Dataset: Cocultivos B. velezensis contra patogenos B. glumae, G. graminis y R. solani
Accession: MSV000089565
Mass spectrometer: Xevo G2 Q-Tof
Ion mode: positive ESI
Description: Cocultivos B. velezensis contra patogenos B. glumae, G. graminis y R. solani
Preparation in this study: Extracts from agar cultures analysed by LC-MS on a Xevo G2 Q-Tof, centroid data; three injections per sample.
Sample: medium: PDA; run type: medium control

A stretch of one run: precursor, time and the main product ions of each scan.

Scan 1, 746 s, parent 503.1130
strong (>30%): 147.069 149.049 265.028 281.056 326.971
medium (5-30%): 73.050 248.993 266.032 267.012 282.054 321.166 327.987 328.965 460.947

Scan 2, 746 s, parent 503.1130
strong (>30%): 147.068 265.025 281.058 326.969
medium (5-30%): 73.050 148.071 149.048 248.992 266.029 282.054 283.053 299.072 321.170 328.969

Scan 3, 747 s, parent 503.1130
strong (>30%): 147.069 149.051 265.024 281.055 326.968
medium (5-30%): 148.067 248.989 266.026 282.056 321.172 327.971 328.972 343.025 485.253

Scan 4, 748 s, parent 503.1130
strong (>30%): 147.069 281.055 326.968
medium (5-30%): 73.050 148.072 149.049 248.993 265.026 282.055 283.045 299.067 460.948 485.252 486.253

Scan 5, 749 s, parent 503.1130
strong (>30%): 147.069 265.022 281.055 326.970
medium (5-30%): 73.050 148.071 149.047 221.089 248.988 266.025 282.054 283.048 321.168 327.970

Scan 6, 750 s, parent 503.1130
strong (>30%): 147.070 149.051 265.025 281.055
medium (5-30%): 73.050 148.070 207.035 221.084 248.989 249.994 282.055 283.052 326.971 327.969

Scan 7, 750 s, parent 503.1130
strong (>30%): 147.070 265.022 281.055 326.966
medium (5-30%): 73.049 148.071 149.047 248.992 249.991 266.025 282.055 283.057 327.970 328.975

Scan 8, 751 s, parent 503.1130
strong (>30%): 147.068 265.022 281.055 326.971
medium (5-30%): 73.046 148.070 149.051 248.994 266.027 282.056 283.055 327.966 461.955
weak (<5%): 311.303

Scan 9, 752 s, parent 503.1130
strong (>30%): 147.069 265.025 281.056 326.970
medium (5-30%): 73.050 148.068 149.048 248.994 266.028 282.057 283.047 311.298 321.169 327.973

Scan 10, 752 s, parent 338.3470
strong (>30%): 256.268
medium (5-30%): 88.079 102.094 257.272
weak (<5%): 83.089 95.088 97.104 116.110

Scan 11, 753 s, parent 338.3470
strong (>30%): 256.268
medium (5-30%): 88.078 102.094 257.272
weak (<5%): 83.089 95.088 97.103 116.110

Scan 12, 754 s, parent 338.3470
strong (>30%): 256.268
medium (5-30%): 88.078 102.093 257.271
weak (<5%): 83.088 93.073 116.110

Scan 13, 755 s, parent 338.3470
strong (>30%): 256.268
medium (5-30%): 88.078 102.094 257.271
weak (<5%): 69.073 83.088 93.074 95.087 97.104 116.110

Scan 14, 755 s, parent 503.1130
strong (>30%): 147.069 149.047 265.024 281.055 282.059 326.970
medium (5-30%): 73.050 149.068 221.090 248.992 250.993 283.054 327.970 328.963

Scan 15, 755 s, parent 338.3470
strong (>30%): 256.268
medium (5-30%): 88.077 102.093 257.271
weak (<5%): 79.059 81.073 83.088 93.074 95.090 116.110 121.102 130.125

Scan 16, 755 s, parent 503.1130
strong (>30%): 147.069 149.047 265.023 281.057 282.057
medium (5-30%): 73.049 221.086 248.993 283.053 299.055 326.956 326.973 327.969 341.015

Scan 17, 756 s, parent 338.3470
strong (>30%): 256.268
medium (5-30%): 81.073 88.079 93.073 95.088 97.104 102.093 107.087 257.271
weak (<5%): 69.073 83.089 97.068 135.123 265.027

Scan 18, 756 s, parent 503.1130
strong (>30%): 147.069 265.025 281.056
medium (5-30%): 73.041 73.050 149.047 221.082 248.992 266.020 282.058 283.055 326.969 327.966 341.018

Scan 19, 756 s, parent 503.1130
strong (>30%): 147.069 265.024 281.055 326.972
medium (5-30%): 73.050 149.046 221.088 248.992 266.024 282.053 283.055 324.988 327.969 328.967

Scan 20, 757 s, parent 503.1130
strong (>30%): 147.068 265.024 281.059 326.970
medium (5-30%): 73.050 148.071 149.049 221.093 248.992 266.033 267.024 282.055 283.050 327.969

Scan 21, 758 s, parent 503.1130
strong (>30%): 147.069 265.022 281.056 326.970
medium (5-30%): 73.049 148.065 149.049 221.091 248.994 266.022 282.054 283.053 299.067 341.017

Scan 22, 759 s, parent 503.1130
strong (>30%): 147.069 265.024 281.054 326.971
medium (5-30%): 73.050 148.066 149.048 221.092 248.992 266.021 267.018 282.058 283.057 327.969

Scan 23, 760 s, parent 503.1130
strong (>30%): 147.068 281.054 282.056 326.969
medium (5-30%): 73.051 149.048 207.035 221.089 248.992 265.025 266.029 283.048 327.972 328.968

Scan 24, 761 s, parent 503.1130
strong (>30%): 147.069 149.047 265.022 281.056 326.969
medium (5-30%): 73.051 148.070 207.033 221.087 248.990 266.021 282.058 283.053 327.969

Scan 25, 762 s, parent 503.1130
strong (>30%): 147.069 281.056
medium (5-30%): 73.049 149.050 221.088 248.990 265.023 266.026 267.014 282.057 283.060 326.971 327.974 328.967

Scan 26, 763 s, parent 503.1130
strong (>30%): 147.068 265.025 281.055 326.971
medium (5-30%): 73.049 148.070 149.048 221.089 248.993 266.027 267.007 282.054 283.052 327.974

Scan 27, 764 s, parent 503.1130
strong (>30%): 147.069 149.049 265.025 281.057 326.970
medium (5-30%): 73.051 221.090 248.992 266.032 282.052 283.053 299.059 327.964 460.957

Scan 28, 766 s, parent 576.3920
strong (>30%): 576.389
weak (<5%): 109.061 109.104 325.144 571.300

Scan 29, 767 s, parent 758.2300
strong (>30%): 147.069 221.088 281.055 341.023
medium (5-30%): 73.050 149.049 207.036 267.004 282.056 283.054 326.971 342.023 355.075 415.042

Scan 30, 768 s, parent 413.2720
strong (>30%): 73.051 116.055 171.008 189.019 301.146 326.975 413.272
medium (5-30%): 88.025 102.094 172.012 172.118 172.129 327.968 328.975

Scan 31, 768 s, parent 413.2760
strong (>30%): 171.010 189.019 301.146 326.972 413.270
medium (5-30%): 88.018 116.060 190.025 230.256 302.152 327.720 327.968 328.974 393.296

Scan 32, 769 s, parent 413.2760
strong (>30%): 116.056 171.012 189.021 301.146 326.970 413.271
medium (5-30%): 73.050 128.143 172.117 250.973 251.965 302.160 327.970 398.755

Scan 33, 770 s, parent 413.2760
strong (>30%): 73.049 116.055 171.006 189.019 250.977 268.007 301.144 326.974 327.966
medium (5-30%): 202.170 252.958 253.954 266.997 269.979

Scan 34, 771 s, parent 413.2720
strong (>30%): 73.051 116.056 189.017 326.971 327.971
medium (5-30%): 88.023 99.070 171.008 202.222 250.973 266.997 268.984 301.147 413.278

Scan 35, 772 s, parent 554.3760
strong (>30%): 554.376
weak (<5%): 112.052 117.971 160.025 245.106 246.055 253.221 362.173 401.237 463.266 513.269 546.360 551.304 552.534

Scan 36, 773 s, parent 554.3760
strong (>30%): 554.375
weak (<5%): 133.108 149.141 151.074 226.249 230.245 270.282 315.195 323.177 428.204 452.837 470.030 523.650 543.758

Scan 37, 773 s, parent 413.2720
strong (>30%): 88.025 116.054 326.965
medium (5-30%): 73.049 172.121 219.175 235.111 267.995 301.170 316.190 324.974 326.989 327.956 327.974

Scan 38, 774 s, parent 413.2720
strong (>30%): 116.054 326.970 327.970
medium (5-30%): 73.052 101.056 144.080 162.119 172.119 182.104 216.108 251.969 266.999 325.977 328.964

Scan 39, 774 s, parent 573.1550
strong (>30%): 573.156
medium (5-30%): 187.079
weak (<5%): 74.006 83.089 89.052 95.089 109.068 149.027 211.003 282.278 325.007 403.229 420.144 556.468

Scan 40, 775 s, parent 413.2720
strong (>30%): 73.051 88.024 116.054 326.974
medium (5-30%): 91.054 133.014 135.046 140.131 147.074 161.103 219.172 219.186 268.989 327.977

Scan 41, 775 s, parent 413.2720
strong (>30%): 116.057 326.970 327.968
medium (5-30%): 73.051 88.023 117.052 157.113 172.116 219.180 221.138 228.139 250.975 301.145 377.304

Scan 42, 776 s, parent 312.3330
strong (>30%): 88.078 102.095 312.329
medium (5-30%): 70.070 71.087 74.065 85.071 105.072 107.091 111.083 116.109 118.925 130.127 209.193

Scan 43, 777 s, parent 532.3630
strong (>30%): 331.129 532.361
medium (5-30%): 102.069 170.005 210.021 304.125 319.128 332.128 333.113 365.113 499.466
weak (<5%): 155.981 189.129 320.130

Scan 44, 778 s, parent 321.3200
strong (>30%): 69.073 79.057 81.073 83.089 91.057 93.072 95.088 97.105 107.087 109.104 121.104 248.990 265.026 281.055

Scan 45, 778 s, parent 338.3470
strong (>30%): 69.073 79.057 81.073 83.088 91.057 93.073 95.088 97.068 97.104 107.088 109.104 111.083 121.104 135.120

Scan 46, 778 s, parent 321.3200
strong (>30%): 69.073 79.057 81.073 83.088 93.073 95.088 97.103 109.104 248.994
medium (5-30%): 67.057 77.041 107.089 121.104 265.022

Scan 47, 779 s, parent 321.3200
strong (>30%): 69.073 79.057 81.073 83.088 93.073 95.088 97.104 109.104
medium (5-30%): 67.057 77.040 91.056 107.088 121.105 248.992

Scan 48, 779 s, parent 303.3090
strong (>30%): 79.057 81.072 91.057 93.073 95.088 107.088 121.104
medium (5-30%): 67.057 77.042 105.073 108.091 109.104 135.120 149.136

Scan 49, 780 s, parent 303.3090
strong (>30%): 77.040 79.057 81.072 91.057 93.072 95.088 107.089 121.104 135.120
medium (5-30%): 67.057 94.075 105.073 109.104 149.138

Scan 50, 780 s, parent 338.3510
strong (>30%): 107.089 121.104 135.120 149.135 296.334
medium (5-30%): 105.073 109.103 111.083 114.094 123.120 125.100 139.115 163.151 338.346

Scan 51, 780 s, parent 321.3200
strong (>30%): 79.057 81.073 83.088 93.073 95.088 97.104 109.104
medium (5-30%): 67.058 69.072 77.041 91.057 107.088 121.105 135.120

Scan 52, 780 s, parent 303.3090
strong (>30%): 77.041 79.057 81.072 91.057 93.073 95.089 107.089 121.104 135.121
medium (5-30%): 67.058 105.074 109.105 122.107 149.136

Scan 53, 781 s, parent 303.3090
strong (>30%): 77.042 79.057 81.073 91.056 93.073 95.088 107.088
medium (5-30%): 67.057 94.076 105.073 109.104 121.104 135.119 149.136

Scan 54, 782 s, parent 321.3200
strong (>30%): 79.057 81.073 83.088 93.073 95.088 109.104
medium (5-30%): 67.057 69.073 77.042 91.058 97.104 107.089 121.105 135.119

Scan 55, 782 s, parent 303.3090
strong (>30%): 79.057 81.072 91.057 93.072 95.088 107.089 121.105
medium (5-30%): 67.056 77.041 88.077 105.073 109.102 135.120 149.137

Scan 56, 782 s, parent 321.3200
strong (>30%): 69.072 79.057 81.073 83.088 93.072 95.088 109.104
medium (5-30%): 67.057 77.042 91.057 97.103 107.088 121.103 248.994

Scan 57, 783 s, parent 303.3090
strong (>30%): 79.057 81.072 91.057 93.073 95.089 107.089 121.104
medium (5-30%): 67.057 77.042 83.087 109.105 135.118 248.991 256.267

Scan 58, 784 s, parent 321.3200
strong (>30%): 81.073 83.088 93.073 95.088 248.993 265.024 281.056
medium (5-30%): 79.056 97.105 109.104 249.993 250.983 266.027 282.062

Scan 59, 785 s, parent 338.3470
strong (>30%): 69.073 79.057 81.072 83.088 91.057 93.073 95.088 97.068 97.104 107.088 109.104 111.084 121.104 135.120

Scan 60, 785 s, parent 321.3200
strong (>30%): 95.089 248.993 265.025 281.057
medium (5-30%): 69.073 79.057 81.073 83.088 93.073 97.104 107.088 207.036 249.995 250.984

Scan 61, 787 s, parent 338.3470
strong (>30%): 69.073 79.057 81.073 83.088 93.073 95.088 97.068 97.104 107.088 109.104 121.104 135.120
medium (5-30%): 91.057 111.084

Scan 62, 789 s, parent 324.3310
strong (>30%): 86.099 324.331
weak (<5%): 84.084 87.103 112.079 140.110 142.126 156.140 170.157 250.981

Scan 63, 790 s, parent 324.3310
strong (>30%): 86.099 324.331
weak (<5%): 84.084 87.102 112.080 140.111 142.128 156.143 170.156 250.982 252.960 267.017 268.988 283.052

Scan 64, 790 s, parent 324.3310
strong (>30%): 86.099 324.331
medium (5-30%): 250.986
weak (<5%): 84.085 87.101 112.078 140.111 142.126 156.142 207.019 249.992 252.958 267.015 283.055

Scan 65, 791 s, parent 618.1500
strong (>30%): 618.145
weak (<5%): 561.294

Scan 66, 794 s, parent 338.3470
strong (>30%): 69.073 79.057 81.072 83.088 93.072 95.089 97.067 97.103 107.089 121.104
medium (5-30%): 91.056 109.104 111.083 135.119

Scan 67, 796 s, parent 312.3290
strong (>30%): 312.330
medium (5-30%): 102.094 116.110
weak (<5%): 71.089 72.048 81.072 85.105 95.087 100.078 114.094 117.114 130.125 144.142

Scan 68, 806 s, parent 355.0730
strong (>30%): 73.048 88.080 102.094 186.189 250.971 267.008
medium (5-30%): 74.064 117.970 187.192 251.970 252.969 254.926 268.006 268.987

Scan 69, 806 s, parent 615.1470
strong (>30%): 615.145
weak (<5%): 73.050 223.088 224.081 266.998 268.999 269.999 281.055 283.051 328.960 357.072 359.063 403.984 404.980

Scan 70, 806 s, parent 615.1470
strong (>30%): 615.146
weak (<5%): 73.049 147.073 223.088 268.999 269.015 270.007 271.004 283.037 283.056 357.073 404.989

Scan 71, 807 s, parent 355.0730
strong (>30%): 186.189
medium (5-30%): 88.024 88.079 102.093 103.098 116.057 130.124 187.192 250.975 267.006
weak (<5%): 73.050 74.062 81.074 266.986

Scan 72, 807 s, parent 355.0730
strong (>30%): 186.188
medium (5-30%): 74.061 88.025 88.078 95.089 102.093 116.106 187.193 250.973 266.999 268.994
weak (<5%): 186.232 252.967 268.001

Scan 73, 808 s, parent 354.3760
strong (>30%): 186.189 354.379
medium (5-30%): 74.060 88.079 102.093 116.111 187.193 250.975
weak (<5%): 166.990 186.225 252.947 267.021 270.977

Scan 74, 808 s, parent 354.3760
strong (>30%): 186.189 354.378
medium (5-30%): 88.077 102.094 187.191
weak (<5%): 74.062 95.090 116.112 144.143 148.933 186.225 250.976 252.948 268.006

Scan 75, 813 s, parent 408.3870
strong (>30%): 240.237 380.393
medium (5-30%): 86.065 114.061 212.206 212.240 230.253 241.241 254.252 381.401 408.384
weak (<5%): 82.069 95.088 213.209

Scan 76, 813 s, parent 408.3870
strong (>30%): 240.237 380.391
medium (5-30%): 212.201 212.240 230.253 241.243 254.252 381.397 408.389
weak (<5%): 67.056 72.047 86.063 110.098 114.060

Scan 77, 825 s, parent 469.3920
strong (>30%): 469.391
medium (5-30%): 197.946 228.912 261.892
weak (<5%): 59.991 175.991 256.271 263.901 269.112 278.097 280.102 281.106 281.895 314.084

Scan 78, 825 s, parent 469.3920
strong (>30%): 469.393
medium (5-30%): 197.948 215.956 228.909 261.892 280.099
weak (<5%): 164.959 199.944 229.918 230.908 263.875 263.897 280.084 281.106

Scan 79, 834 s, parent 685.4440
strong (>30%): 685.443
weak (<5%): 221.160

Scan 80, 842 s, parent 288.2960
strong (>30%): 88.078 106.079 106.089 288.296
medium (5-30%): 70.069 71.092 89.084 102.093 132.978 151.126 163.151 270.284
weak (<5%): 71.073 178.967

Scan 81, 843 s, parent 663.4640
strong (>30%): 383.145 439.208 495.273
medium (5-30%): 327.082 384.149 440.209 496.275 551.340
weak (<5%): 251.048 328.090 497.272 552.333

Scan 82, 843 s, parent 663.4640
strong (>30%): 327.082 383.145 439.208 495.273
medium (5-30%): 328.088 384.150 440.212 496.275 551.334
weak (<5%): 147.121 251.050 497.279

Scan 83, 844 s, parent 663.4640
strong (>30%): 383.145 439.207 495.272
medium (5-30%): 327.082 384.148 440.215 496.275 551.334
weak (<5%): 328.089 441.221 497.277 552.341 663.462

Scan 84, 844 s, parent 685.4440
strong (>30%): 685.445
medium (5-30%): 88.025 409.246 582.440
weak (<5%): 81.074 165.073 264.096 273.156 346.142 377.682 385.291 402.257 562.456 652.473

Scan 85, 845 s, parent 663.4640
strong (>30%): 327.083 383.145 439.209 495.272 496.273
medium (5-30%): 384.147 440.213 441.211 497.272 551.334 552.333
weak (<5%): 124.089 328.085 663.459

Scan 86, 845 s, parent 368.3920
strong (>30%): 200.205 368.397
medium (5-30%): 88.079 166.988 201.206 285.302 324.337
weak (<5%): 93.072 102.096 116.108 123.999 157.011 199.970 281.050

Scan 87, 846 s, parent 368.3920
strong (>30%): 200.204 368.394
medium (5-30%): 88.080 102.094 201.207 324.315
weak (<5%): 109.102 116.108 130.125 165.980 166.991 186.224 285.303 326.969

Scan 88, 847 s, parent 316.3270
strong (>30%): 88.078 106.090 316.328
medium (5-30%): 70.067 89.082 91.058 102.097 107.092 118.918 145.074 149.037 213.124 254.295 298.323

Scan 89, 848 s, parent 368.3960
strong (>30%): 200.205 368.395
medium (5-30%): 73.045 81.071 93.074 102.097 116.109 165.984 166.977 201.211 211.926 250.977 270.279 326.979

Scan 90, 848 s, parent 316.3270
strong (>30%): 88.078 106.091 316.328
medium (5-30%): 70.068 95.088 100.074 102.097 115.954 120.916 122.029 134.911 254.295
weak (<5%): 70.057 89.079

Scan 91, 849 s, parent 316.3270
strong (>30%): 88.079 106.089 316.326
medium (5-30%): 70.068 102.093 102.106 102.946 105.031 107.090 187.142 196.020 199.145 223.049 298.312
